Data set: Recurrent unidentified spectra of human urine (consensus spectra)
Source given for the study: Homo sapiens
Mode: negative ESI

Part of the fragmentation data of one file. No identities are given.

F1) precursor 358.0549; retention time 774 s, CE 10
113.0239 <1.25>;
175.0244 <0.98>;
358.0545 <100.00>

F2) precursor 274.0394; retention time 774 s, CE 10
194.0458 <0.78>;
194.0820 <1.68>;
206.0821 <1.02>;
216.9812 <2.08>;
274.0391 <100.00>

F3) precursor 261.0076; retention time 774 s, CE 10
181.0503 <1.40>;
261.0075 <100.00>

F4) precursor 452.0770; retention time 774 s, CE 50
74.0234 <12.26>;
96.0441 <9.64>;
99.0551 <10.27>;
112.0754 <8.20>;
125.0344 <13.95>;
137.0708 <13.07>;
138.0008 <9.45>;
139.0500 <7.60>;
140.0163 <9.22>;
152.0341 <8.59>;
155.0814 <16.94>;
164.9878 <73.63>;
165.0657 <12.24>;
165.9964 <11.09>;
180.0113 <100.00>;
181.0197 <20.18>;
182.0270 <70.51>;
192.9583 <17.69>

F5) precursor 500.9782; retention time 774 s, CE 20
137.0231 <5.53>;
216.9803 <100.00>;
217.9837 <5.95>;
238.9623 <7.38>;
261.0061 <3.03>;
282.9886 <39.92>;
380.8937 <7.00>;
420.9579 <4.14>;
500.9769 <4.49>

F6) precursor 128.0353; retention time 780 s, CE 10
84.0453 <0.79>;
128.0352 <100.00>

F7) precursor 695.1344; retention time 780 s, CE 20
358.0534 <100.00>;
359.0567 <10.60>

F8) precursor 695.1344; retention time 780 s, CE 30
154.9947 <12.35>;
193.0339 <3.13>;
215.0159 <5.86>;
358.0534 <100.00>;
359.0567 <10.46>

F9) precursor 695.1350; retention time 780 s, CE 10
358.0539 <100.00>;
359.0572 <9.24>;
695.1338 <85.16>

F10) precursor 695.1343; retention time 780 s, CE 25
358.0534 <100.00>;
359.0567 <10.72>

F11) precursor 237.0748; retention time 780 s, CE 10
193.0853 <1.31>;
211.0951 <0.65>;
237.0747 <100.00>

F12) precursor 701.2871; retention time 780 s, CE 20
633.2978 <100.00>

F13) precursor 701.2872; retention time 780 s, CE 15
633.2980 <100.00>;
701.2858 <14.50>

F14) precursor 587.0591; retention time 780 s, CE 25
80.9638 <4.64>;
96.9587 <11.68>;
113.0230 <9.31>;
146.0234 <3.69>;
175.0235 <6.35>;
193.0342 <64.65>;
227.9961 <100.00>;
228.0321 <13.40>;
228.9996 <5.65>;
249.9782 <38.45>;
336.0680 <6.74>;
358.0536 <5.69>;
444.0214 <4.08>

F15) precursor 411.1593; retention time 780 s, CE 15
113.0242 <4.49>;
175.0245 <2.93>;
193.0347 <1.80>;
235.0605 <1.37>;
321.1026 <0.69>;
343.0714 <1.55>;
343.1404 <10.46>;
345.1706 <6.10>;
411.1580 <100.00>

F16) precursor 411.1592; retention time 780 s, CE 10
113.0238 <0.86>;
175.0244 <1.48>;
343.1398 <1.95>;
345.1705 <1.36>;
411.1579 <100.00>

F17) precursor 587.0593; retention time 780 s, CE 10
113.0231 <1.57>;
175.0239 <5.26>;
193.0343 <3.15>;
216.9800 <2.02>;
227.9964 <25.39>;
228.0324 <2.26>;
228.9992 <1.46>;
249.9783 <5.91>;
336.0696 <11.33>;
337.0731 <1.21>;
358.0539 <4.70>;
359.0572 <0.92>;
411.0261 <2.07>;
426.0114 <1.27>;
444.0218 <6.03>;
587.0578 <100.00>

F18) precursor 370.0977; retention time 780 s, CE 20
113.0243 <1.88>;
175.0248 <0.52>;
290.1035 <1.97>;
290.1401 <5.80>;
370.0968 <100.00>

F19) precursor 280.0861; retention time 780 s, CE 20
124.0069 <2.01>;
154.0617 <0.54>;
164.0347 <1.62>;
238.1081 <1.19>;
280.0858 <100.00>

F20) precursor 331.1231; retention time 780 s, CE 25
145.0618 <1.03>;
184.0050 <0.74>;
234.9332 <0.62>;
251.0927 <1.90>;
263.0902 <2.24>;
331.1223 <100.00>

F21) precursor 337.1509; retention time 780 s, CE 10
190.9280 <1.17>;
216.9809 <0.55>;
337.1504 <100.00>

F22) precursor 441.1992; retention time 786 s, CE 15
113.0243 <1.05>;
175.0248 <0.78>;
304.9143 <2.27>;
383.1927 <1.23>;
441.1983 <100.00>

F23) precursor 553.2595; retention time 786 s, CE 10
162.0223 <79.54>;
176.0379 <5.02>;
268.0644 <25.76>;
282.0801 <17.27>;
308.0958 <34.86>;
309.0992 <3.70>;
367.1693 <100.00>;
368.1725 <14.79>;
411.1592 <27.69>;
412.1620 <4.16>;
553.2587 <11.58>

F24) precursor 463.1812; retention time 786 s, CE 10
463.0573 <3.17>;
463.1259 <0.62>;
463.1801 <100.00>

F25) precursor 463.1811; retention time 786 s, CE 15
113.0243 <0.65>;
175.0248 <0.52>;
287.0565 <0.80>;
463.1801 <100.00>

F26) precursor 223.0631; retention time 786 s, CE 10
123.0448 <0.51>;
154.8980 <0.66>;
163.0399 <0.53>;
177.0400 <0.81>;
179.0706 <1.40>;
179.1073 <0.80>;
194.9971 <0.95>;
223.0627 <100.00>

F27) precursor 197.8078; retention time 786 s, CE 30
160.8417 <37.01>;
162.8387 <100.00>;
197.8076 <17.97>

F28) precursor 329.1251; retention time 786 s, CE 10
199.0070 <2.17>;
249.0084 <0.51>;
329.1245 <100.00>

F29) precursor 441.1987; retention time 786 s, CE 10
304.9140 <1.38>;
441.1980 <100.00>

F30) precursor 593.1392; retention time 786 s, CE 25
112.9855 <49.98>;
525.1504 <100.00>

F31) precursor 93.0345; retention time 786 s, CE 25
65.0395 <2.42>;
93.0344 <100.00>

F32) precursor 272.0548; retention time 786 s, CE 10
204.0666 <100.00>;
226.0486 <5.03>;
272.0543 <56.59>

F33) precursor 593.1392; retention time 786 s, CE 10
112.9855 <100.00>;
525.1505 <30.76>;
593.1381 <65.43>

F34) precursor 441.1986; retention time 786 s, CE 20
112.9848 <0.53>;
113.0239 <1.53>;
175.0243 <0.78>;
265.1066 <0.72>;
304.9139 <1.95>;
339.1660 <1.68>;
383.1922 <9.08>;
441.1979 <100.00>

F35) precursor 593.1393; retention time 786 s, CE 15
112.9855 <100.00>;
525.1507 <73.83>;
593.1391 <12.07>

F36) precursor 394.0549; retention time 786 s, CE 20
113.0243 <10.24>;
164.0049 <16.63>;
175.0247 <3.22>;
190.9284 <3.91>;
217.1445 <3.31>;
243.9619 <100.00>;
394.0540 <83.11>

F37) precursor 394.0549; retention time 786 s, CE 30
113.0243 <7.00>;
164.0049 <100.00>;
212.9974 <3.22>;
243.9619 <72.07>;
394.0541 <5.58>

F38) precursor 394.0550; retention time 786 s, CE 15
113.0242 <2.80>;
164.0050 <1.85>;
175.0247 <2.03>;
190.9285 <1.69>;
193.0355 <1.31>;
217.1446 <1.08>;
243.9619 <25.27>;
349.9411 <1.60>;
394.0540 <100.00>

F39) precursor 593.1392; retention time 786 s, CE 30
112.9854 <34.38>;
113.0240 <3.23>;
525.1503 <100.00>

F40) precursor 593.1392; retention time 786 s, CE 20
112.9855 <74.41>;
525.1505 <100.00>

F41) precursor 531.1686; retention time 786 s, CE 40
88.9879 <6.74>;
113.0242 <3.26>;
141.0168 <25.66>;
164.9785 <5.85>;
185.0430 <36.04>;
229.0693 <3.79>;
273.0960 <4.68>;
277.1293 <3.08>;
365.1821 <3.46>;
415.1566 <13.90>;
429.1721 <6.75>;
463.1798 <100.00>;
473.0879 <6.60>;
473.1621 <45.73>;
487.1777 <3.54>;
531.1680 <12.29>

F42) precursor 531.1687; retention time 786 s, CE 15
88.9879 <6.26>;
463.1799 <100.00>;
531.1677 <55.47>

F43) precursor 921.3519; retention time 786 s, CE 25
383.1923 <10.15>;
441.1979 <100.00>

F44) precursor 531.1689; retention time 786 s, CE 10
88.9879 <7.48>;
441.1981 <2.37>;
463.1801 <59.67>;
531.1676 <100.00>

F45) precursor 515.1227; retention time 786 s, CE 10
242.9428 <2.67>;
310.9303 <2.04>;
378.9180 <6.71>;
515.1208 <100.00>

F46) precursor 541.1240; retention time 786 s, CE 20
113.0241 <3.34>;
365.1965 <3.88>;
497.1330 <100.00>;
541.1234 <59.42>

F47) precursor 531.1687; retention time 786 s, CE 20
88.9878 <4.39>;
463.1800 <100.00>;
531.1677 <35.35>

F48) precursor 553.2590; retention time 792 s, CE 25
153.0367 <7.88>;
162.0218 <100.00>;
163.0255 <3.12>;
179.0524 <6.30>;
308.0955 <3.56>

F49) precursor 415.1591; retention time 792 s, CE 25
113.0237 <6.32>;
347.1709 <100.00>;
348.1742 <10.02>;
415.1603 <6.72>

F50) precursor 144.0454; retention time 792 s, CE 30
116.0503 <0.95>;
144.0453 <100.00>

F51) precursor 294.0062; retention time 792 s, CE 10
164.9273 <12.02>;
226.0181 <100.00>;
294.0054 <16.94>

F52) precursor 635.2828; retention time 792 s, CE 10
113.0234 <8.56>;
175.0239 <9.91>;
350.0876 <100.00>;
351.0909 <11.33>;
364.1032 <3.22>;
390.1191 <6.54>;
449.1925 <34.25>;
450.1959 <5.75>;
493.1825 <5.66>;
635.2821 <6.27>

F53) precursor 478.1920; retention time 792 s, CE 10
175.0247 <0.58>;
410.0026 <1.10>;
432.1276 <2.17>;
478.1909 <100.00>

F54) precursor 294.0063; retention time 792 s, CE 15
164.9272 <21.74>;
226.0180 <100.00>

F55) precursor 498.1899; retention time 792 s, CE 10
362.8738 <0.72>;
430.8609 <0.62>;
453.1305 <3.24>;
498.1887 <100.00>

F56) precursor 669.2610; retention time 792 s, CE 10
669.2590 <100.00>

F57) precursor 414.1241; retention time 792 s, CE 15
113.0241 <1.25>;
175.0245 <0.96>;
278.9149 <2.10>;
345.9471 <1.70>;
347.1718 <0.99>;
414.1230 <100.00>

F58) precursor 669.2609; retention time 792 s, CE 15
669.2590 <100.00>

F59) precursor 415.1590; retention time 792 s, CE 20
113.0237 <4.26>;
347.1708 <100.00>;
348.1742 <10.10>;
415.1598 <21.81>

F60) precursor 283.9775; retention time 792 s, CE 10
199.0071 <14.15>;
226.0180 <100.00>;
283.9767 <92.38>

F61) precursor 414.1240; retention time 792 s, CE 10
175.0243 <0.71>;
278.9154 <1.38>;
345.9470 <0.67>;
346.9026 <0.94>;
414.1228 <100.00>

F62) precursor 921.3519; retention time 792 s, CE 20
441.1979 <100.00>

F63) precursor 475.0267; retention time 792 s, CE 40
79.9573 <9.89>;
80.9651 <4.72>;
113.0243 <4.75>;
146.0611 <14.97>;
226.0181 <100.00>

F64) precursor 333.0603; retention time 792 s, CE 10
113.0242 <0.57>;
333.0596 <100.00>

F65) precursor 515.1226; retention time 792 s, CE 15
113.0239 <1.61>;
174.9561 <1.42>;
175.0243 <1.97>;
193.0351 <2.96>;
196.9764 <2.01>;
242.9437 <5.97>;
258.9768 <3.70>;
310.9307 <3.51>;
447.2200 <1.05>;
515.1211 <100.00>

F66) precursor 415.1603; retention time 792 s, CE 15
113.0244 <3.85>;
175.0249 <3.17>;
278.9154 <2.94>;
347.1714 <76.12>;
415.1590 <100.00>

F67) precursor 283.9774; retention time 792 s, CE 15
199.0070 <7.78>;
226.0180 <100.00>;
283.9769 <13.71>

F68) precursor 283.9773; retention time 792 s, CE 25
146.0609 <3.14>;
199.0070 <6.49>;
226.0180 <100.00>;
253.1447 <5.10>

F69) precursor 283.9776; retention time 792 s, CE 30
79.9572 <8.69>;
80.9651 <5.59>;
119.0502 <4.05>;
146.0611 <13.98>;
199.0070 <4.87>;
226.0181 <100.00>;
253.1449 <4.46>;
269.0415 <4.99>

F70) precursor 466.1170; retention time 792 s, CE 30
113.0242 <5.80>;
226.0180 <100.00>;
239.0903 <6.71>

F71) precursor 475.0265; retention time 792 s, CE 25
113.0243 <5.35>;
226.0181 <100.00>

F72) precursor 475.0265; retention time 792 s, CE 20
113.0242 <4.69>;
175.0247 <3.58>;
226.0181 <100.00>;
475.0255 <15.37>

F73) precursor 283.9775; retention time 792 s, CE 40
79.9573 <45.87>;
80.9651 <17.77>;
119.0502 <13.18>;
131.0376 <5.18>;
146.0611 <100.00>;
179.0690 <3.33>;
204.0750 <3.26>;
226.0181 <69.43>;
241.0464 <4.63>;
269.0414 <4.39>

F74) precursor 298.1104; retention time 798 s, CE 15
76.0225 <3.13>;
219.0299 <0.78>;
219.0663 <0.82>;
226.1449 <0.98>;
231.0641 <0.59>;
251.9746 <0.54>;
254.1198 <4.35>;
254.1396 <0.85>;
298.1097 <100.00>
